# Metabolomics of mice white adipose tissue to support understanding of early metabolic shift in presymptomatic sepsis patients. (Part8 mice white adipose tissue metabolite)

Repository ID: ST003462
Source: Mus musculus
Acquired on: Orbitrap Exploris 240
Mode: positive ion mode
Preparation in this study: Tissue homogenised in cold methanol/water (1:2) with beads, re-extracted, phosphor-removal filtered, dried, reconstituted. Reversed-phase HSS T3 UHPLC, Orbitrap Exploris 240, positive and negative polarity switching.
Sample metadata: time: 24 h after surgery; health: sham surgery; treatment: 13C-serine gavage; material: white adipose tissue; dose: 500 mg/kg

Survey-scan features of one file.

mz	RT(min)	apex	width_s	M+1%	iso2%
313.125	5.06	2.1e5	3	-	-
599.090	5.06	1.9e5	3	-	-
369.013	5.06	1.5e5	3	-	-
159.028	5.06	7.8e4	5	-	-
153.066	5.06	7.3e4	5	-	-
254.139	5.06	5.6e4	20	-	-
362.086	5.07	4.7e5	3	-	-
159.113	5.07	5.2e4	244	-	-
245.100	5.10	4.5e5	22	10	-
83.049	5.11	5.6e4	40	-	-
199.180	5.12	3.3e5	11	14	-
246.206	5.12	1.3e5	3	-	-
152.057	5.12	1.0e5	3	-	-
284.099	5.12	7.9e4	3	-	-
271.075	5.13	1.3e5	4	13	-
130.159	5.13	6.9e4	9	-	-
187.144	5.14	1.7e5	4	-	-
173.078	5.15	1.9e5	4	-	-
133.086	5.15	1.7e5	4	-	-
168.123	5.15	1.6e5	4	-	-
431.819	5.17	7.6e4	25	-	-
484.828	5.17	7.4e4	25	-	-
150.969	5.19	5.6e5	13	-	-
236.128	5.19	3.1e5	10	15	-
187.155	5.19	5.1e4	6	-	-
99.044	5.20	2.8e5	4	-	-
485.359	5.20	2.6e5	3	-	-
71.049	5.20	5.5e4	5	-	-
115.075	5.23	1.1e5	32	-	-
163.123	5.23	5.1e4	3	-	-
160.076	5.26	2.3e5	3	-	-
152.057	5.26	1.4e5	6	-	-
278.888	5.26	6.1e4	26	-	-
264.159	5.26	5.3e4	4	-	-
165.031	5.29	3.1e5	8	5	-
240.144	5.30	1.2e5	6	-	-
131.070	5.30	1.2e5	14	-	-
149.081	5.30	8.6e4	47	-	-
302.196	5.33	4.2e5	3	-	-
122.096	5.33	8.9e4	9	-	-
307.065	5.35	4.7e5	3	-	-
255.207	5.35	8.9e4	2	-	-
290.160	5.37	9.7e4	3	-	-
250.144	5.38	3.1e5	6	17	-
220.146	5.38	1.3e5	3	-	-
276.108	5.39	1.6e5	11	13	-
101.060	5.39	1.1e5	41	-	-
141.102	5.43	6.1e4	16	-	-
132.138	5.43	5.1e4	11	-	-
136.062	5.45	1.2e5	10	-	-
239.175	5.45	6.5e4	6	-	-
252.109	5.46	3.7e5	5	10	-
144.138	5.46	1.9e5	3	-	-
138.128	5.46	1.4e5	6	-	-
314.850	5.48	6.9e4	52	-	-
239.149	5.49	2.2e5	3	-	-
256.175	5.49	1.7e5	5	-	-
305.080	5.51	1.0e5	3	-	-
121.954	5.51	8.3e4	250	-	-
278.057	5.51	6.8e4	3	-	-
175.134	5.52	5.4e5	2	-	-
611.761	5.52	4.5e5	3	-	-
973.484	5.52	3.5e5	3	-	-
595.288	5.52	3.4e5	3	-	-
600.771	5.52	3.3e5	3	-	-
446.182	5.52	2.9e5	3	-	-
628.233	5.52	2.9e5	3	68	-
109.092	5.52	2.9e5	3	-	-
686.833	5.52	2.9e5	3	-	-
611.262	5.52	2.3e5	3	-	-
423.167	5.52	2.1e5	3	-	-
800.358	5.52	2.1e5	3	-	-
129.128	5.52	2.1e5	3	-	-
136.081	5.52	2.0e5	3	-	-
400.178	5.52	1.8e5	3	-	-
110.098	5.52	1.7e5	3	-	-
291.064	5.52	1.7e5	3	-	-
604.277	5.52	1.7e5	3	-	-
258.089	5.52	1.7e5	3	-	-
674.238	5.52	1.7e5	3	-	-
113.087	5.52	1.5e5	3	-	-
155.097	5.52	1.5e5	3	-	-
447.189	5.52	1.5e5	3	-	-
108.086	5.52	1.4e5	3	-	-
572.298	5.52	1.3e5	3	-	-
98.099	5.52	1.2e5	2	-	-
296.043	5.52	1.2e5	4	-	-
212.092	5.52	1.2e5	3	-	-
437.162	5.52	1.1e5	3	-	-
272.066	5.52	1.1e5	3	-	-
806.801	5.52	9.7e4	5	-	-
664.172	5.52	9.0e4	3	-	-
273.064	5.52	7.3e4	3	-	-
146.938	5.52	7.1e4	5	-	-
218.100	5.52	6.7e4	3	-	-
172.124	5.53	2.2e5	3	-	-
195.112	5.53	1.8e5	4	-	-
315.064	5.53	1.7e5	3	-	-
340.220	5.53	9.2e4	3	-	-
112.081	5.53	9.1e4	3	-	-
273.055	5.53	9.1e4	4	-	-
441.973	5.53	7.4e4	5	-	-
122.009	5.53	5.6e4	129	-	-
225.196	5.54	1.3e5	3	-	-
149.961	5.54	1.0e5	145	-	-
391.996	5.54	7.7e4	5	-	-
406.012	5.54	6.2e4	5	-	-
265.079	5.56	1.3e5	3	-	-
169.134	5.56	4.9e4	3	-	-
209.102	5.57	2.9e5	4	-	-
163.096	5.57	8.3e4	3	-	-
231.084	5.57	7.2e4	3	-	-
127.050	5.57	6.0e4	7	-	-
208.133	5.58	3.0e5	5	14	-
184.169	5.58	9.3e4	3	-	-
159.113	5.58	5.4e4	66	-	-
256.850	5.59	1.4e5	3	-	-
247.115	5.59	7.4e4	3	-	-
300.217	5.61	3.8e5	3	-	-
221.170	5.61	2.8e5	3	-	-
359.104	5.62	3.2e5	3	-	-
222.149	5.62	2.4e5	4	17	-
241.154	5.62	5.3e4	6	-	-
431.819	5.62	4.9e4	33	-	-
264.159	5.64	1.5e5	3	-	-
467.348	5.64	9.9e4	3	-	-
234.178	5.64	7.5e4	3	-	-
136.112	5.64	7.3e4	11	-	-
128.143	5.64	5.0e4	7	-	-
785.452	5.66	7.3e4	4	52	-
180.102	5.67	7.7e4	6	-	-
217.105	5.68	3.9e5	4	-	-
177.112	5.68	3.1e5	4	-	-
212.149	5.68	7.9e4	3	-	-
241.215	5.69	3.2e5	3	-	-
318.191	5.72	9.4e4	3	-	-
137.970	5.72	5.5e4	40	-	-
321.535	5.74	9.3e4	3	-	-
481.798	5.74	9.0e4	3	-	-
484.828	5.74	6.0e4	28	-	-
250.144	5.75	7.7e4	11	-	-
179.091	5.75	6.2e4	5	-	-
73.028	5.75	5.9e4	12	-	-
517.778	5.75	5.4e4	64	-	-
300.202	5.76	3.3e5	3	-	-
283.175	5.76	1.7e5	3	-	-
264.188	5.76	1.5e5	2	-	-
263.889	5.76	1.4e5	67	-	-
293.191	5.76	7.5e4	2	-	-
181.987	5.76	5.3e4	112	-	-
363.790	5.76	5.2e4	64	-	-
264.873	5.78	1.9e5	105	-	-
346.223	5.78	8.4e4	3	-	-
664.786	5.79	6.8e4	4	88	-
485.811	5.79	5.4e4	34	-	-
242.100	5.80	4.4e5	3	-	-
202.107	5.80	1.9e5	4	-	-
90.055	5.80	1.4e5	4	-	-
184.097	5.80	8.4e4	4	-	-
265.196	5.80	8.0e4	4	-	-
269.159	5.81	5.0e5	6	11	-
286.186	5.81	4.9e4	5	-	-
206.139	5.83	2.4e5	5	-	-
234.177	5.83	2.3e5	3	-	-
193.138	5.83	2.3e5	3	-	-
196.170	5.83	1.8e5	56	-	-
467.348	5.83	1.7e5	3	-	-
254.094	5.85	1.9e5	2	-	-
165.112	5.85	8.2e4	6	-	-
256.091	5.85	6.6e4	2	-	-
285.217	5.87	5.2e4	4	-	-
115.039	5.88	2.4e5	3	-	-
252.109	5.88	1.7e5	5	-	-
362.759	5.89	1.3e5	2	-	-
157.083	5.91	9.5e4	6	-	-
269.159	5.92	3.8e5	3	-	-
292.201	5.92	1.4e5	3	-	-
235.118	5.92	6.7e4	3	-	-
103.050	5.92	5.4e4	66	-	-
270.155	5.93	1.7e5	3	-	-
300.199	5.93	1.4e5	3	-	-
375.767	5.93	1.1e5	3	-	-
255.207	5.93	5.7e4	3	-	-
281.912	5.93	5.3e4	66	-	-
159.102	5.94	3.7e5	3	-	-
293.191	5.94	3.1e5	3	-	-
258.170	5.94	2.8e5	3	-	-
264.188	5.94	2.6e5	3	29	-
85.065	5.94	1.6e5	4	-	-
585.375	5.94	1.2e5	3	-	-
71.049	5.94	7.1e4	5	-	-
142.086	5.94	6.2e4	21	-	-
95.060	5.95	1.5e5	5	-	-
526.361	5.96	4.8e5	4	58	-
250.093	5.96	3.5e5	3	-	-
663.027	5.96	8.1e4	3	61	-
344.228	5.97	3.5e5	4	-	-
199.108	5.97	6.5e4	3	-	-
165.112	5.99	1.9e5	4	-	-
183.149	5.99	1.8e5	3	-	-
